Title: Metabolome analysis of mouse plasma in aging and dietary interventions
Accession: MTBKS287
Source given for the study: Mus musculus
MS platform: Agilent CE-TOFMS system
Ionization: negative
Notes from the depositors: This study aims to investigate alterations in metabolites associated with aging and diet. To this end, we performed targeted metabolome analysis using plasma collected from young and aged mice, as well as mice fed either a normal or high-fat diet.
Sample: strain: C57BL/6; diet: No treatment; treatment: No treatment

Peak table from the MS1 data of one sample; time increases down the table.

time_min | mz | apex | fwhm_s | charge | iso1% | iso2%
12.22 | 61.162 | 2.8e3 | 7 | - | - | -
12.22 | 61.518 | 1.8e3 | 9 | - | - | -
12.24 | 60.206 | 6.3e3 | 5 | - | - | -
12.25 | 61.108 | 2.9e3 | 3 | - | - | -
12.25 | 121.483 | 1.9e3 | 6 | - | - | -
12.25 | 121.662 | 1.5e3 | 5 | - | - | -
12.26 | 118.242 | 1.9e3 | 5 | - | - | -
12.27 | 119.898 | 7.0e3 | 7 | - | - | -
12.27 | 119.936 | 6.6e3 | 5 | - | - | -
12.27 | 119.974 | 6.2e3 | 9 | - | - | -
12.28 | 68.998 | 4.5e3 | 4 | - | - | -
12.30 | 61.308 | 2.1e3 | 5 | - | - | -
12.30 | 61.390 | 2.0e3 | 6 | - | - | -
12.33 | 60.785 | 2.8e3 | 5 | - | - | -
12.33 | 194.988 | 2.3e3 | 8 | - | - | -
12.33 | 152.059 | 1.8e3 | 27 | - | - | -
12.34 | 118.932 | 1.6e3 | 4 | - | - | -
12.34 | 92.648 | 1.4e3 | 5 | - | - | -
12.35 | 120.280 | 5.2e3 | 10 | - | - | -
12.35 | 58.937 | 4.5e3 | 6 | - | - | -
12.35 | 61.737 | 1.5e3 | 7 | - | - | -
12.36 | 60.455 | 4.2e3 | 7 | - | - | -
12.36 | 123.993 | 1.7e3 | 5 | - | - | -
12.36 | 682.018 | 1.6e3 | 5 | - | - | -
12.36 | 150.043 | 1.4e3 | 11 | - | - | -
12.37 | 60.202 | 6.2e3 | 5 | - | - | -
12.37 | 120.657 | 3.0e3 | 5 | - | - | -
12.37 | 61.436 | 1.9e3 | 7 | - | - | -
12.38 | 94.018 | 4.6e3 | 10 | - | - | -
12.38 | 118.882 | 1.5e3 | 7 | - | - | -
12.39 | 60.355 | 5.2e3 | 6 | - | - | -
12.39 | 72.997 | 1.4e3 | 20 | - | - | -
12.40 | 120.536 | 3.8e3 | 3 | - | - | -
12.42 | 124.039 | 1.8e3 | 4 | - | - | -
12.42 | 118.501 | 1.8e3 | 5 | - | - | -
12.43 | 121.874 | 1.4e3 | 7 | - | - | -
12.44 | 118.932 | 1.8e3 | 10 | - | - | -
12.45 | 194.983 | 3.0e3 | 14 | - | - | -
12.46 | 58.811 | 4.1e3 | 6 | - | - | -
12.47 | 92.335 | 3.5e3 | 7 | - | - | -
12.47 | 60.754 | 3.0e3 | 7 | - | - | -
12.47 | 61.089 | 2.9e3 | 5 | - | - | -
12.49 | 121.304 | 2.0e3 | 5 | - | - | -
12.49 | 61.952 | 1.4e3 | 6 | - | - | -
12.50 | 119.975 | 6.1e3 | 5 | - | - | -
12.50 | 58.838 | 4.0e3 | 4 | - | - | -
12.50 | 121.355 | 1.8e3 | 6 | - | - | -
12.50 | 123.993 | 1.7e3 | 14 | - | - | -
12.50 | 118.881 | 1.5e3 | 5 | - | - | -
12.50 | 88.011 | 1.3e3 | 10 | - | - | -
12.52 | 60.184 | 6.7e3 | 15 | - | - | -
12.52 | 77.999 | 3.6e3 | 5 | - | - | -
12.52 | 92.425 | 2.4e3 | 8 | - | - | -
12.52 | 121.803 | 1.4e3 | 5 | - | - | -
12.53 | 58.945 | 4.5e3 | 7 | - | - | -
12.53 | 92.246 | 4.1e3 | 4 | - | - | -
12.53 | 118.482 | 1.8e3 | 8 | - | - | -
12.54 | 59.913 | 8.1e3 | 3 | - | - | -
12.54 | 58.971 | 4.4e3 | 13 | - | - | -
12.54 | 92.369 | 2.9e3 | 5 | - | - | -
12.54 | 152.063 | 1.6e3 | 4 | - | - | -
12.55 | 122.041 | 2.5e3 | 5 | - | - | -
12.56 | 294.988 | 1.8e3 | 9 | - | - | -
12.57 | 60.166 | 6.8e3 | 9 | - | - | -
12.57 | 92.671 | 1.6e3 | 6 | - | - | -
12.58 | 92.195 | 4.8e3 | 11 | - | - | -
12.58 | 60.790 | 2.9e3 | 9 | - | - | -
12.59 | 61.226 | 2.3e3 | 7 | - | - | -
12.59 | 92.470 | 2.2e3 | 11 | - | - | -
12.59 | 121.387 | 1.9e3 | 7 | - | - | -
12.60 | 58.695 | 4.0e3 | 7 | - | - | -
12.60 | 121.521 | 1.8e3 | 7 | - | - | -
12.60 | 118.659 | 1.6e3 | 5 | - | - | -
12.60 | 344.976 | 1.4e3 | 48 | - | - | -
12.62 | 60.310 | 5.1e3 | 7 | - | - | -
12.62 | 60.672 | 3.2e3 | 7 | - | - | -
12.62 | 61.810 | 1.4e3 | 11 | - | - | -
12.64 | 60.166 | 6.6e3 | 11 | - | - | -
12.64 | 58.642 | 3.9e3 | 5 | - | - | -
12.64 | 62.048 | 2.1e3 | 5 | - | - | -
12.65 | 120.880 | 2.7e3 | 5 | - | - | -
12.65 | 121.508 | 1.7e3 | 7 | - | - | -
12.66 | 121.290 | 2.1e3 | 6 | - | - | -
12.67 | 61.509 | 1.7e3 | 9 | - | - | -
12.68 | 60.184 | 6.6e3 | 5 | - | - | -
12.68 | 61.271 | 2.3e3 | 8 | - | - | -
12.69 | 121.201 | 2.2e3 | 5 | - | - | -
12.69 | 61.902 | 1.3e3 | 7 | - | - | -
12.70 | 60.206 | 6.6e3 | 7 | - | - | -
12.70 | 681.045 | 2.1e3 | 10 | - | - | -
12.70 | 77.023 | 2.0e3 | 8 | - | - | -
12.70 | 152.063 | 1.7e3 | 8 | - | - | -
12.72 | 58.767 | 4.2e3 | 9 | - | - | -
12.72 | 168.992 | 1.8e3 | 3 | - | - | -
12.72 | 61.741 | 1.5e3 | 7 | - | - | -
12.73 | 61.190 | 2.4e3 | 4 | - | - | -
12.73 | 124.035 | 2.1e3 | 29 | - | - | -
12.74 | 92.424 | 2.7e3 | 5 | - | - | -
12.74 | 121.240 | 2.1e3 | 6 | - | - | -
12.75 | 150.048 | 1.8e3 | 99 | - | - | -
